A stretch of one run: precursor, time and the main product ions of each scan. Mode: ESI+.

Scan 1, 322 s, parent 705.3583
Big peaks	247.0653, 291.1545, 295.9844, 303.1011, 323.2565, 363.6702, 436.9413, 437.1901, 438.1940, 476.5681

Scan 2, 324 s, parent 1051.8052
Mid-size peaks	156.1064, 305.9145, 531.1108, 554.3773, 882.4534, 893.1162, 895.8544, 921.9861
Big peaks	537.3909, 538.3911

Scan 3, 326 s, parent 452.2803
Big peaks	145.0656, 159.0495, 163.0733, 188.0822, 193.0296, 195.0462, 223.0405, 266.0881, 435.2481, 452.2790

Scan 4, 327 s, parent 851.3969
Big peaks	252.9564, 291.9099, 337.1006, 342.1875, 437.1967, 466.8159, 538.4147, 565.0184, 689.7146, 807.9892

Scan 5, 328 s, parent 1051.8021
Mid-size peaks	280.9061, 419.9155, 485.0610, 486.7896, 537.4734, 539.3979, 550.9194, 715.3688
Big peaks	537.3970, 538.3954

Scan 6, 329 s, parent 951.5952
Mid-size peaks	173.0816, 361.3209, 418.0008, 441.8059, 484.2067, 537.3984, 538.3856, 711.1696
Big peaks	437.1907, 438.1976

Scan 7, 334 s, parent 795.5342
Mid-size peaks	180.0579, 350.1937, 359.9635, 448.9292, 462.2301, 467.3879, 583.2643, 627.0539, 682.5043
Big peaks	795.5382

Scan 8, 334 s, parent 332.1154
Big peaks	123.0434, 154.0173, 170.0546, 206.0381, 207.0163, 212.0677, 213.0753, 233.0195, 276.0582, 279.0509

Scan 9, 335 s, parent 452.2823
Big peaks	161.0565, 179.0938, 194.0364, 195.0450, 198.0611, 207.0486, 237.0588, 248.0726, 249.0610, 452.2777

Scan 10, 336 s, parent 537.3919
Big peaks	202.1200, 279.1971, 281.9142, 288.0494, 321.9420, 366.1907, 369.1982, 378.0930, 399.4793, 537.3937

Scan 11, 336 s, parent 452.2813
Big peaks	177.0386, 178.0864, 179.0944, 194.0372, 195.0444, 196.0495, 207.0472, 237.0587, 249.0600, 452.2802

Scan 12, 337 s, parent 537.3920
Mid-size peaks	173.9938, 247.9418, 258.9682, 274.1189, 304.8846
Big peaks	105.0733, 369.2097, 390.3036, 463.0306, 537.3879

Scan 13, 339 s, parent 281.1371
Big peaks	105.0679, 107.0842, 132.0799, 132.8336, 133.0619, 134.0706, 151.0768, 161.0916, 199.9356, 264.1277

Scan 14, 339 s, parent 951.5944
Mid-size peaks	396.2514, 438.2003, 439.2077, 537.4494, 539.3698, 630.9319, 697.2615
Big peaks	437.1893, 537.3909, 538.3916

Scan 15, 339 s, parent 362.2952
Big peaks	102.0875, 106.0651, 123.1218, 124.1154, 128.1050, 164.8341, 267.1836, 277.1653, 283.2623, 340.3059

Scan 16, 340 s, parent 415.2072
Big peaks	105.0700, 123.0821, 133.0643, 150.1316, 153.0773, 231.9097, 283.0080, 283.2759, 284.8291, 381.2654

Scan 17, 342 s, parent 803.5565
Mid-size peaks	177.0263, 215.0630, 290.1513, 365.9323, 445.4027, 475.5607, 539.4012, 540.4315
Big peaks	537.3948, 538.3991

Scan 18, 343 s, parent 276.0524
Big peaks	95.0489, 126.0164, 154.0121, 156.0201, 167.0778, 185.1519, 187.0798, 189.0806, 221.1117, 261.1444

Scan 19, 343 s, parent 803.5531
Mid-size peaks	132.9875, 333.1503, 412.4846, 473.2887, 537.4547, 539.3805, 553.8240, 632.7588
Big peaks	537.3940, 538.3949

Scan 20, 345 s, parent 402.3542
Mid-size peaks	169.1061, 285.2694
Big peaks	172.0121, 226.1148, 283.2614, 284.2612, 304.8882, 307.1757, 320.9915, 332.1810

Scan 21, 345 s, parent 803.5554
Big peaks	218.9270, 295.8884, 320.1292, 322.1051, 426.8321, 537.3959, 538.3901, 539.3889, 603.8284, 614.7595

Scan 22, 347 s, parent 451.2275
Mid-size peaks	176.9574, 192.9787, 208.8850, 221.0260, 224.1528, 270.1888, 279.1276, 306.0084
Big peaks	172.0592, 451.2239

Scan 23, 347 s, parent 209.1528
Big peaks	94.9860, 104.0578, 152.9519, 153.0873, 162.1039, 163.1126, 164.0875, 179.1044, 180.1125, 209.1563

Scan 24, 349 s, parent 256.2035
Big peaks	103.0512, 131.0072, 133.0666, 156.0840, 171.1041, 184.1136, 185.1060, 189.0916, 196.1101, 256.2041

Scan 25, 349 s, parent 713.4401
Mid-size peaks	155.0612, 254.1482, 318.9944, 332.1667, 335.3192, 401.4074, 585.1506, 629.8685
Big peaks	407.1919, 713.4406

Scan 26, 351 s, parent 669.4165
Big peaks	204.2053, 225.0357, 234.0455, 257.9284, 337.1512, 407.1786, 479.0522, 479.8453, 481.1236, 669.4168

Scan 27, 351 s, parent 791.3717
Big peaks	170.0366, 264.9050, 320.0153, 323.2242, 329.0904, 337.1292, 407.1841, 506.1329, 537.3981, 671.5413

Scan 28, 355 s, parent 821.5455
Mid-size peaks	241.9703, 354.1566, 425.0697, 435.2201, 440.2922, 536.5733, 538.2713, 539.3960
Big peaks	537.3950, 538.3934

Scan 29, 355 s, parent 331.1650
Mid-size peaks	105.0733, 157.0053, 158.1220, 220.0385
Big peaks	127.0154, 136.8178, 149.0919, 188.0091, 219.0392, 329.1443

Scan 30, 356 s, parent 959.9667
Big peaks	385.1577, 437.2030, 441.2910, 454.8015, 479.1041, 522.8676, 537.3906, 643.2403, 664.7292, 701.3093

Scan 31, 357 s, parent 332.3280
Mid-size peaks	99.9153
Big peaks	175.9765, 180.9859, 203.2053, 240.2727, 257.1677, 270.1833, 286.2164, 314.2073, 315.2171

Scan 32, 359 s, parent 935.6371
Mid-size peaks	146.9828, 221.0556, 262.0846, 299.1500, 419.1812, 420.1900, 437.4698
Big peaks	321.1467, 421.2316, 422.2281

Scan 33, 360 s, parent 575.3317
Mid-size peaks	150.8935, 211.0623, 247.0588, 339.1457
Big peaks	261.1154, 293.0807, 299.1573, 300.1635, 333.1332, 384.0921

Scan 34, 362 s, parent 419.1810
Big peaks	95.0829, 165.1052, 195.1133, 222.0478, 227.0404, 283.2591, 285.1213, 302.8167, 333.1392, 419.1839

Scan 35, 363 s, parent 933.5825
Mid-size peaks	421.1764, 423.2089, 535.8638, 592.7142
Big peaks	295.3169, 419.1771, 420.2033, 527.4106, 537.3881, 720.2208

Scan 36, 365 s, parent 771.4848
Mid-size peaks	204.9283, 261.1026, 262.0587, 290.2053, 473.1502, 515.7606, 592.0748, 685.3495, 715.3098
Big peaks	771.4849

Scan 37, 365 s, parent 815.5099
Mid-size peaks	107.9739, 142.9403, 213.1494, 545.4529, 615.2631, 641.0366, 716.1192
Big peaks	537.3923, 538.4030, 815.5112

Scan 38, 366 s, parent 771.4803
Mid-size peaks	199.0925, 243.1111, 287.1416, 307.9612, 336.1870, 340.3344, 479.2612, 553.3558, 685.3904
Big peaks	771.4865

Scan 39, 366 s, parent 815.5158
Mid-size peaks	128.1029, 153.0823, 304.1276, 317.2086, 501.1124, 542.2919, 801.3256
Big peaks	537.3941, 538.3923, 815.5145

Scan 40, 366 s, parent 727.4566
Mid-size peaks	127.0306, 226.9566, 257.1394, 271.1492, 375.2000, 479.2332, 641.3472, 642.3594, 684.9663
Big peaks	727.4530

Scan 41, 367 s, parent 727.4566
Small peaks	156.0777, 201.0658, 227.1213, 287.1427, 290.9073, 656.3858
Mid-size peaks	271.1521, 335.1274, 641.3500
Big peaks	727.4549

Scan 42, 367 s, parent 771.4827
Mid-size peaks	201.1025, 216.9963, 246.0087, 314.9790, 394.0636, 453.2196, 519.1966, 685.3637, 685.4033
Big peaks	771.4855

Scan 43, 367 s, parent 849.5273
Small peaks	107.9676, 184.9568, 335.0782, 336.1219, 369.2084, 456.7390
Mid-size peaks	335.1168, 539.3911
Big peaks	537.3923, 538.3954

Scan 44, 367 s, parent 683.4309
Mid-size peaks	200.1074, 202.0746, 230.1157, 249.2440, 331.1779, 409.4782, 419.2242, 463.4759, 597.3326
Big peaks	683.4326

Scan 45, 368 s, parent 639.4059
Mid-size peaks	186.0727, 243.1233, 361.2016, 391.6690, 439.3321, 534.5511
Big peaks	332.1735, 336.2524, 538.1511, 639.4020

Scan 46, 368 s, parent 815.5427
Small peaks	301.1397
Mid-size peaks	539.3948
Big peaks	537.3929, 538.3924

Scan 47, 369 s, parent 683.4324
Small peaks	155.0626, 171.0631, 405.1653, 419.2252, 420.2289, 435.2048, 435.2381, 597.3074
Mid-size peaks	301.1470
Big peaks	683.4316

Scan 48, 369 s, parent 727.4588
Mid-size peaks	198.9996, 214.1122, 230.1066, 271.0692, 301.1491, 377.1375, 391.9881, 596.6647, 616.4826
Big peaks	727.4585

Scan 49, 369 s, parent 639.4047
Mid-size peaks	199.0952, 271.1474, 287.1372, 301.1364, 361.1875, 362.1918, 375.1925, 553.2909, 554.3000
Big peaks	639.4032

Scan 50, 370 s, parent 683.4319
Mid-size peaks	84.8950, 166.9672, 243.1142, 340.3228, 366.3317, 375.2024, 419.7071, 506.6612, 538.4066
Big peaks	683.4315

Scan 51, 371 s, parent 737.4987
Mid-size peaks	101.0605, 108.9439, 149.0168, 189.0340, 219.0772, 262.1005, 303.1356, 309.0203, 427.0747
Big peaks	737.5000

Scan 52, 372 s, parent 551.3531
Mid-size peaks	111.0392, 115.9627, 142.0541, 172.0670, 261.0930, 339.7216, 442.4920, 465.2466, 512.4077
Big peaks	551.3530

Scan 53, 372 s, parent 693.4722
Mid-size peaks	80.0371, 153.1094, 198.9774, 297.0777, 404.1875, 413.2571, 427.4328, 448.1538, 508.1678
Big peaks	693.4753

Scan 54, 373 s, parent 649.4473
Small peaks	187.0063, 317.8861, 357.0732, 391.2087, 395.1552, 444.8901, 479.2351, 481.2704, 601.3563
Big peaks	649.4461

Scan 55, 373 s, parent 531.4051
Big peaks	97.9869, 121.0649, 143.0160, 185.0815, 186.0793, 213.1611, 216.9831, 291.2608, 342.7253, 385.2015

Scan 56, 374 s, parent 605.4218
Small peaks	274.1223, 302.1523, 473.1415, 478.3815, 488.9875, 505.3675, 537.4163, 555.8259
Mid-size peaks	437.2368
Big peaks	605.4205

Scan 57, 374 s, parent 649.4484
Big peaks	132.9875, 186.9872, 240.9529, 296.2069, 296.9027, 377.2345, 430.0621, 537.3886, 587.7386, 646.0858

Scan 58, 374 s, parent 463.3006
Mid-size peaks	156.0790, 187.1016, 209.9506, 280.9160, 291.2242, 299.0535, 331.3255, 356.9491, 423.2418
Big peaks	463.2975

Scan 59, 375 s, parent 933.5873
Mid-size peaks	181.8331, 252.8583, 292.8765, 415.2786, 736.3291
Big peaks	419.1825, 537.3884, 538.3928, 539.3961, 540.3995

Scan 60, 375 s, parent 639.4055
Big peaks	247.0871, 255.9535, 259.1157, 314.8804, 385.1635, 394.1628, 457.3394, 580.3361, 618.3823, 639.4080

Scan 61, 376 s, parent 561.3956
Small peaks	111.1153, 134.0938, 153.8936, 167.1525, 393.2160, 476.2206, 481.1282, 509.4611, 519.3425
Big peaks	561.3953

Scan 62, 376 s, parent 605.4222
Mid-size peaks	55.8898, 203.0012, 230.2881, 232.9538, 271.1548, 288.9083, 303.0284, 316.1972
Big peaks	315.1877, 605.4203

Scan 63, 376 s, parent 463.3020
Mid-size peaks	98.0362, 127.0316, 156.0766, 221.0290, 279.1509, 313.9277, 337.1720, 425.2754, 445.2220
Big peaks	463.3015

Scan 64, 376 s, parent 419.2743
Mid-size peaks	147.1109, 178.0871, 197.0813, 212.1105, 254.8563, 334.1758
Big peaks	127.0441, 293.1324, 333.1636, 419.2725

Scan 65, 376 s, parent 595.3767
Big peaks	171.0659, 188.0639, 208.9339, 231.7735, 257.1300, 288.1713, 301.1407, 509.2634, 552.3967, 595.3729

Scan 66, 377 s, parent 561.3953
Mid-size peaks	107.0865, 136.9554, 279.1076, 302.1490, 331.2278, 347.8700, 358.0330, 394.1550, 434.9590
Big peaks	561.3961

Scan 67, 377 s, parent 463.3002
Mid-size peaks	113.9594, 127.9656, 131.0368, 161.0161, 162.9361, 178.9913, 216.9966, 337.1696, 406.2350
Big peaks	463.3052

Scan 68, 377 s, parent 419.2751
Mid-size peaks	123.1176, 127.0410, 171.0671, 220.9343, 223.0933, 234.9966, 314.8629, 339.2413, 401.1921
Big peaks	419.2766

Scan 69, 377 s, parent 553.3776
Mid-size peaks	110.9811, 127.0353, 199.0954, 207.1282, 217.0699, 259.1061, 313.1867, 349.6802, 411.3618
Big peaks	551.3574

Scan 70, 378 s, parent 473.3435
Mid-size peaks	56.0356, 120.0669, 127.0037, 156.8932, 216.9906, 247.0996, 271.9320, 305.1559, 369.2481
Big peaks	473.3429

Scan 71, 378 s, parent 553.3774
Big peaks	123.1219, 188.9602, 199.1325, 254.9769, 313.1768, 344.8510, 350.2945, 354.3450, 551.3494, 551.4192

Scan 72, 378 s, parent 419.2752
Mid-size peaks	359.1334
Big peaks	110.9705, 279.1607, 294.1313, 306.8619, 335.1478, 395.3689, 401.2274, 416.1795, 419.2732

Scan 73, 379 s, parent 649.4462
Mid-size peaks	179.0046, 187.9929, 349.3489, 387.1761, 531.3445, 537.3925, 538.4034, 540.3979, 599.1765
Big peaks	649.4463

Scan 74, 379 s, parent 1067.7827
Mid-size peaks	194.9078, 220.7626, 272.0338, 537.3860
Big peaks	313.1789, 314.1808, 538.3933, 553.3893, 554.3788, 555.3697

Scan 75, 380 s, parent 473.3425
Mid-size peaks	149.1309, 152.0693, 171.1169, 176.9308, 249.0776, 280.1724, 281.1727, 305.0027, 461.3232
Big peaks	473.3452

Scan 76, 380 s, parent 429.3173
Mid-size peaks	144.9628, 183.2097, 198.1078, 202.1045, 214.9138, 234.1763, 249.7628, 384.3065, 413.0222
Big peaks	429.3177

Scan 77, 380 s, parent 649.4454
Mid-size peaks	350.9278, 493.0978, 607.4968, 627.4974
Big peaks	133.0976, 430.1155, 537.4044, 561.4047, 603.0262, 649.4438

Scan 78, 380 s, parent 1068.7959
Mid-size peaks	314.1585, 314.1828, 364.9006, 555.5300, 556.3747
Big peaks	263.2048, 313.1769, 537.3879, 553.3807, 554.3810

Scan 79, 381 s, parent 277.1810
Big peaks	112.9903, 121.0415, 126.9547, 135.1143, 140.8916, 149.0234, 171.0996, 201.1110, 214.0103, 261.1331

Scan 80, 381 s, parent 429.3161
Mid-size peaks	185.1221, 207.0249, 234.9995, 241.9611, 283.0349, 298.3310, 300.0938, 360.4358, 367.1551
Big peaks	429.3179

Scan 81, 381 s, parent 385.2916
Mid-size peaks	79.8857, 101.9549, 123.1263, 134.0753, 155.0016, 157.0128, 158.0946, 230.1943, 302.1626
Big peaks	385.2929

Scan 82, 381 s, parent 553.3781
Mid-size peaks	117.9628, 121.9520, 337.8677, 472.9509, 553.3837
Big peaks	146.0745, 177.8029, 198.1864, 313.1728, 551.3477

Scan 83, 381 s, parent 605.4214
Mid-size peaks	365.7377, 501.1657, 591.3823, 603.4200
Big peaks	346.8089, 469.2357, 530.7159, 537.3876, 538.3857, 605.4202

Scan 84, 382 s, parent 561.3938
Mid-size peaks	93.0771, 133.0678, 188.1184, 233.1879, 246.8962, 324.1945, 403.1756, 426.1128, 529.8451
Big peaks	561.3948

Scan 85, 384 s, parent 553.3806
Mid-size peaks	123.1146, 123.1308, 128.1096, 170.0755, 170.1741, 284.2704, 313.1667, 341.3174
Big peaks	283.2641, 340.3206

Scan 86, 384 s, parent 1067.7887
Big peaks	313.1812, 314.1550, 314.1853, 324.0799, 532.5287, 537.3943, 553.3887, 554.3909, 555.3560, 556.4407

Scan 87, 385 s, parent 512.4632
Mid-size peaks	142.1158, 144.0170, 261.1187, 266.0432, 311.2950, 312.2964
Big peaks	102.0883, 143.0167, 161.0237, 368.3504

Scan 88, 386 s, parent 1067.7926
Mid-size peaks	150.9985, 301.1288, 537.3892, 552.2975, 563.0940
Big peaks	313.1793, 314.1797, 553.3877, 554.3871, 555.3798

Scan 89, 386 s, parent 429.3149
Mid-size peaks	123.1192, 128.9580, 147.0938, 164.1475, 216.1130, 327.1539, 336.1136, 371.1855, 414.4349
Big peaks	429.3145

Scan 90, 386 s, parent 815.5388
Mid-size peaks	158.9640, 369.2094, 534.8778, 534.9238, 574.2000, 583.7350
Big peaks	305.1798, 537.3911, 538.3967, 539.3885

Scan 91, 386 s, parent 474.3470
Big peaks	94.0589, 134.9593, 150.0849, 152.1355, 155.0659, 230.1942, 241.9856, 242.1498, 253.9511, 259.1089

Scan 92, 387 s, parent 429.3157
Mid-size peaks	114.1143, 123.1196, 124.9862, 144.9652, 153.0920, 214.1499, 215.0918, 233.0688, 322.8911
Big peaks	429.3141

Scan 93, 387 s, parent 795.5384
Mid-size peaks	209.1206, 352.3758, 365.1058, 366.1943, 538.4067, 578.8979, 657.1202, 732.4232
Big peaks	613.3484, 795.5414

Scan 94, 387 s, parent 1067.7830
Mid-size peaks	243.9464, 315.1817, 499.0378, 537.3888, 555.3599, 555.3994, 568.7949
Big peaks	313.1796, 553.3808, 554.3891

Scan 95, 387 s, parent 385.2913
Mid-size peaks	105.0712, 116.1024, 158.0894, 189.0421, 204.9309, 255.7145, 267.8282, 299.2046
Big peaks	178.8979, 385.2906

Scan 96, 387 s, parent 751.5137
Small peaks	327.2259, 344.9171, 401.3869, 534.3578, 578.3521, 681.9944
Mid-size peaks	122.0926, 537.3876, 710.4042
Big peaks	751.5110

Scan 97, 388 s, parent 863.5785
Mid-size peaks	115.0411, 282.9074, 309.1845, 350.2812, 351.2036, 385.1636, 539.3851, 541.4388
Big peaks	537.3945, 538.3946

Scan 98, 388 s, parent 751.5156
Small peaks	216.9795, 259.9429, 261.9556, 311.2742, 335.1514, 385.1422, 537.3764, 719.7189, 734.4507
Big peaks	751.5131

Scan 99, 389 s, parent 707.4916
Small peaks	218.9329, 309.2128, 313.1768, 330.0117, 459.7816, 512.5923, 513.1107, 519.9547, 525.2819
Big peaks	707.4904

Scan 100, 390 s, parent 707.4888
Small peaks	133.9901, 239.9129, 243.1577, 355.2064, 450.2715, 525.2938, 537.3762, 537.5239, 640.0947
Big peaks	707.4911

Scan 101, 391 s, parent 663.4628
Small peaks	123.1219, 236.0992, 238.9950, 309.2023, 370.1321, 456.3057, 486.3767, 490.4851, 495.2628
Big peaks	663.4647

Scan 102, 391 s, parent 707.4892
Mid-size peaks	133.0908, 148.8832, 273.9279, 357.0844, 396.1568, 425.1808, 553.3745, 559.7369, 653.2693
Big peaks	707.4854

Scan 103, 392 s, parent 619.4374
Small peaks	142.9902, 222.9453, 242.9532, 259.1604, 327.6584, 501.4108, 573.7332, 579.3187
Mid-size peaks	240.9588
Big peaks	619.4393

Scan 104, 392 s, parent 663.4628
Mid-size peaks	175.9341, 498.9670, 534.3997, 542.3938, 553.4025, 569.4791, 592.1812, 622.3132, 660.7738
Big peaks	663.4622

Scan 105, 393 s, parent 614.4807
Big peaks	102.0936, 194.2358, 222.9950, 267.2001, 311.2971, 368.3497, 385.1734, 584.7169, 612.4127, 612.9110

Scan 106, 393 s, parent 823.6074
Mid-size peaks	206.9333, 226.9565, 299.1704, 403.1796, 539.3784, 822.0358
Big peaks	472.7259, 537.3887, 538.3964, 821.5372

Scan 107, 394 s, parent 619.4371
Small peaks	158.1020, 222.9712, 411.1555, 476.9326, 537.3996
Mid-size peaks	240.9581, 241.9629, 242.9576, 409.1471
Big peaks	619.4371

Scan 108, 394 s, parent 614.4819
Big peaks	107.9883, 168.9371, 184.0890, 234.9841, 240.9569, 326.2403, 348.1630, 403.1966, 409.1451, 546.6432

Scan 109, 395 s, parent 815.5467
Mid-size peaks	299.1490, 303.1494, 369.2096
Big peaks	182.9996, 187.0307, 298.1554, 348.8690, 537.3905, 538.3986, 539.3877

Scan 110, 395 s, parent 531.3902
Small peaks	106.0098, 237.0911, 385.1735, 397.8184, 403.1877, 408.1183, 447.7072
Mid-size peaks	104.9993, 143.0148
Big peaks	531.3855

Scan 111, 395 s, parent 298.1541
Big peaks	48.9895, 105.0693, 107.0472, 135.0774, 136.0502, 144.9660, 199.0752, 224.0752, 242.0908, 298.1501

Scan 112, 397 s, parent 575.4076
Big peaks	186.9491, 188.0284, 231.8704, 240.9559, 270.2508, 301.2120, 355.2139, 547.3138, 573.4902, 575.4045

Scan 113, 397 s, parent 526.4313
Big peaks	115.1159, 177.1109, 183.2125, 219.0214, 246.1151, 260.1290, 325.2347, 372.0683, 405.2165, 490.9260

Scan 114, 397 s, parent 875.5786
Mid-size peaks	133.9855, 178.9407, 362.1684, 407.9093, 539.3994
Big peaks	189.1306, 361.1745, 362.1808, 537.3922, 538.3940

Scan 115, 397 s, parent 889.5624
Mid-size peaks	159.1148, 186.0522, 213.8939, 220.2720, 278.8914, 313.1768, 555.4037
Big peaks	537.3921, 538.3951, 539.3999

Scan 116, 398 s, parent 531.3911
Mid-size peaks	138.1083, 143.0167, 156.8831, 216.9833, 354.2054, 385.1187
Big peaks	104.9986, 309.2092, 385.1747, 531.3834

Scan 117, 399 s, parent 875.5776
Mid-size peaks	156.9480, 275.0555, 327.9935, 360.2581
Big peaks	361.1737, 362.1791, 535.1313, 537.3898, 538.4013, 601.2437

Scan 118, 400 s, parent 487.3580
Mid-size peaks	105.0672, 124.0866, 154.8109, 173.1363, 175.1561, 188.9956, 277.9116, 313.1907, 466.5276
Big peaks	487.3581

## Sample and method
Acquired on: maXis
Run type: standard
Dose: 10 µM
Extract: methanol
Project: NIH Pharmacologically Active Library
